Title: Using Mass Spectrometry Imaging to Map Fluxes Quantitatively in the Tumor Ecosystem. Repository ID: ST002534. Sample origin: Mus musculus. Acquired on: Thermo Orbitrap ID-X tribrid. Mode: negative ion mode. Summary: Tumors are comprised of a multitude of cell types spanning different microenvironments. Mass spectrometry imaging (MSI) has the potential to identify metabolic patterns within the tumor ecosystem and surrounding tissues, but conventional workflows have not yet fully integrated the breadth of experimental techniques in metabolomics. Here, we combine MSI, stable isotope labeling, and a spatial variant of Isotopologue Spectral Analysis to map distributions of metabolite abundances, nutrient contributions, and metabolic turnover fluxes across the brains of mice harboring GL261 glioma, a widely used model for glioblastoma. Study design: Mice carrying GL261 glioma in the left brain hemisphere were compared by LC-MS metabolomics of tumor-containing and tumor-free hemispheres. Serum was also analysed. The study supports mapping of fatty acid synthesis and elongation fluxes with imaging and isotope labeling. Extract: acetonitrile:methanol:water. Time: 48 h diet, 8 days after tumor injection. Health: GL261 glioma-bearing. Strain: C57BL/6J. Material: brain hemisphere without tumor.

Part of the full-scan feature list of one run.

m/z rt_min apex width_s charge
191.020 5.31 6.9e4 17 1
147.030 5.31 4.7e4 19 1
180.066 5.31 3.8e4 8 -
103.040 5.37 2.4e5 18 -
91.022 5.37 1.3e5 9 1
222.098 5.37 3.9e4 9 1
94.980 5.41 1.0e5 22 -
165.040 5.41 3.8e4 9 1
101.024 5.41 3.5e4 17 1
308.099 5.44 1.3e5 11 1
94.980 5.44 9.4e4 11 -
103.039 5.44 3.6e4 15 -
175.024 5.47 1.5e6 9 -
174.017 5.47 1.4e5 11 -
76.970 5.50 1.6e5 13 -
87.009 5.50 1.1e5 9 1
175.025 5.56 4.7e6 11 1
174.017 5.56 2.0e5 9 1
87.009 5.56 1.7e5 5 1
115.004 5.56 9.9e4 11 1
89.024 5.56 9.5e4 7 1
123.902 5.56 3.1e4 26 -
351.057 5.59 4.6e5 11 1
175.022 5.59 3.9e5 15 1
359.043 5.59 7.6e4 9 1
373.039 5.59 7.1e4 11 1
238.021 5.62 4.7e4 22 -
89.024 5.68 9.4e4 13 -
172.957 5.71 4.1e4 8 -
103.040 5.75 2.3e5 23 -
154.947 5.78 1.2e5 8 -
91.022 5.81 1.4e5 25 -
166.054 5.81 6.3e4 17 1
191.020 5.81 5.7e4 8 -
116.928 5.81 5.6e4 8 -
232.925 5.81 3.3e4 10 -
129.019 5.81 3.0e4 8 1
89.024 5.84 9.5e4 17 -
194.906 5.84 6.1e4 13 -
235.954 5.84 4.2e4 12 -
94.981 5.87 5.6e5 24 -
103.040 5.87 2.3e5 21 -
79.957 5.91 1.4e5 9 -
78.959 5.91 1.1e5 8 -
297.973 5.91 3.8e4 8 -
271.004 5.94 2.8e4 16 -
124.006 5.97 2.5e5 7 1
79.957 6.00 7.6e5 7 -
78.959 6.00 1.6e5 11 1
110.985 6.00 7.5e4 13 -
124.007 6.03 4.9e6 9 1
346.056 6.06 1.4e6 12 1
79.957 6.06 1.1e6 9 -
249.022 6.06 4.5e5 11 1
471.071 6.06 3.3e5 11 1
499.053 6.06 5.6e4 11 -
81.953 6.06 5.1e4 12 -
596.087 6.06 2.6e4 9 1
94.981 6.09 3.6e5 11 -
76.970 6.09 1.4e5 14 -
125.007 6.09 3.5e4 12 1
171.006 6.09 2.8e4 7 -
161.045 6.12 6.1e4 5 -
197.022 6.12 2.7e4 7 -
88.040 6.15 3.5e5 5 -
91.022 6.15 1.3e5 16 -
89.024 6.15 8.2e4 14 -
381.110 6.15 6.2e4 9 1
88.040 6.15 4.7e4 5 -
103.040 6.18 1.9e5 9 -
431.091 6.18 1.2e5 7 1
318.096 6.18 1.2e5 9 1
130.060 6.18 1.0e5 5 1
161.045 6.18 7.6e4 7 1
256.096 6.18 6.6e4 11 1
387.165 6.21 8.1e4 7 1
112.052 6.21 3.6e4 11 -
306.077 6.24 2.4e6 12 1
130.062 6.24 1.7e6 10 1
130.061 6.24 2.4e5 10 1
261.132 6.24 8.7e4 7 1
152.534 6.24 5.6e4 7 2
89.044 6.24 4.8e4 10 1
102.056 6.24 3.7e4 5 -
272.089 6.24 2.8e4 12 1
146.045 6.26 2.1e6 5 1
306.071 6.26 2.0e5 10 1
128.035 6.26 1.3e5 7 -
188.056 6.32 1.9e5 12 1
103.040 6.32 1.8e5 12 -
146.043 6.32 5.6e4 16 -
662.104 6.32 4.2e4 12 1
146.046 6.35 5.5e6 11 1
128.035 6.35 3.2e5 9 1
102.056 6.35 2.1e5 10 1
103.004 6.35 5.6e4 9 -
315.081 6.41 9.9e4 9 1
168.028 6.41 3.4e4 9 -
132.030 6.47 9.8e4 5 1
145.062 6.50 1.7e6 9 1
78.959 6.53 7.8e4 9 -
115.004 6.53 3.5e4 7 -
96.970 6.56 5.5e4 14 -
175.038 6.56 4.7e4 7 1
174.040 6.59 1.4e7 10 1
130.051 6.59 4.3e5 12 1
102.056 6.59 1.4e5 7 -
114.020 6.59 9.0e4 10 -
371.070 6.59 6.0e4 12 1
156.030 6.59 4.4e4 12 1
112.040 6.59 4.2e4 12 1
160.062 6.59 3.5e4 10 -
175.041 6.59 2.7e4 9 1
132.030 6.61 7.7e5 10 1
76.970 6.61 1.6e5 18 -
174.036 6.61 8.5e4 12 -
89.024 6.61 8.1e4 9 -
371.072 6.61 5.7e4 12 1
103.040 6.64 2.2e5 18 -
91.022 6.64 1.3e5 12 -
117.019 6.67 1.2e5 5 1
78.959 6.73 1.5e5 14 -
237.061 6.73 4.1e4 7 1
91.022 6.76 1.3e5 34 1
171.006 6.76 4.7e4 7 -
94.981 6.80 4.2e5 21 -
323.029 6.80 1.2e5 7 1
147.030 6.80 1.1e5 6 1
74.025 6.80 3.4e4 7 -
104.034 6.80 2.8e4 7 -
104.035 6.83 2.6e5 9 -
103.040 6.83 1.9e5 30 -
78.959 6.83 1.3e5 11 -
76.970 6.83 1.1e5 23 -
133.014 6.86 1.3e6 7 1
229.012 6.86 1.1e5 7 1
225.100 6.86 1.0e5 9 1
129.020 6.86 3.1e4 11 1
133.013 6.92 2.2e5 11 1
558.065 6.92 2.1e5 9 1
133.012 6.92 7.9e4 7 1
89.025 6.95 1.7e5 15 1
75.009 6.95 5.0e4 9 1
606.078 6.98 5.8e4 13 1
145.014 7.01 3.1e4 8 1
347.040 7.05 2.2e5 10 1
78.959 7.08 9.4e5 6 -
96.970 7.08 5.5e5 6 -
96.969 7.08 1.1e5 6 -
78.959 7.14 1.9e6 8 -
96.970 7.17 1.2e6 11 -
292.924 7.17 2.0e5 12 -
140.012 7.17 1.7e5 10 1
176.936 7.17 1.1e5 10 -
237.989 7.17 3.1e4 12 1
196.895 7.20 1.3e5 15 -
194.944 7.20 2.9e4 12 -
426.024 7.24 1.4e5 10 1
179.056 7.30 1.1e5 8 1
115.004 7.30 8.2e4 8 1
78.959 7.33 9.1e5 13 -
163.025 7.33 3.8e4 9 1
236.903 7.33 2.7e4 15 -
133.014 7.36 3.2e6 7 1
115.004 7.36 1.6e5 7 1
321.064 7.36 6.4e4 7 1
254.914 7.36 3.8e4 13 -
179.054 7.36 2.8e4 7 -
179.056 7.39 3.4e5 9 1
277.034 7.39 8.8e4 9 1
174.947 7.39 5.9e4 15 -
259.023 7.39 4.0e4 9 1
94.981 7.43 2.2e5 11 -
103.040 7.46 2.0e5 15 -
445.054 7.49 7.0e4 8 1
116.928 7.52 5.2e4 13 -
174.957 7.52 2.9e4 21 -
76.970 7.55 8.9e4 38 -
172.958 7.55 3.5e4 6 -
174.041 7.59 8.8e4 6 1
194.906 7.62 6.6e4 27 -
154.947 7.62 3.4e4 12 -
103.039 7.62 2.7e4 14 -
94.981 7.65 3.3e5 23 -
565.047 7.65 1.4e5 10 1
93.001 7.65 2.8e4 23 -
235.954 7.65 2.6e4 35 -
103.040 7.68 2.4e5 14 -
89.024 7.68 9.6e4 27 1
255.233 7.68 3.7e4 50 -
179.020 7.68 2.7e4 12 1
362.051 7.75 5.3e5 10 1
384.033 7.75 3.9e4 10 1
149.009 7.75 3.9e4 8 -
154.947 7.75 3.2e4 8 -
91.022 7.78 1.4e5 12 -
118.998 7.81 1.0e5 8 1
88.988 7.81 3.4e4 8 -
149.009 7.84 1.2e5 8 1
103.040 7.91 2.3e5 23 -
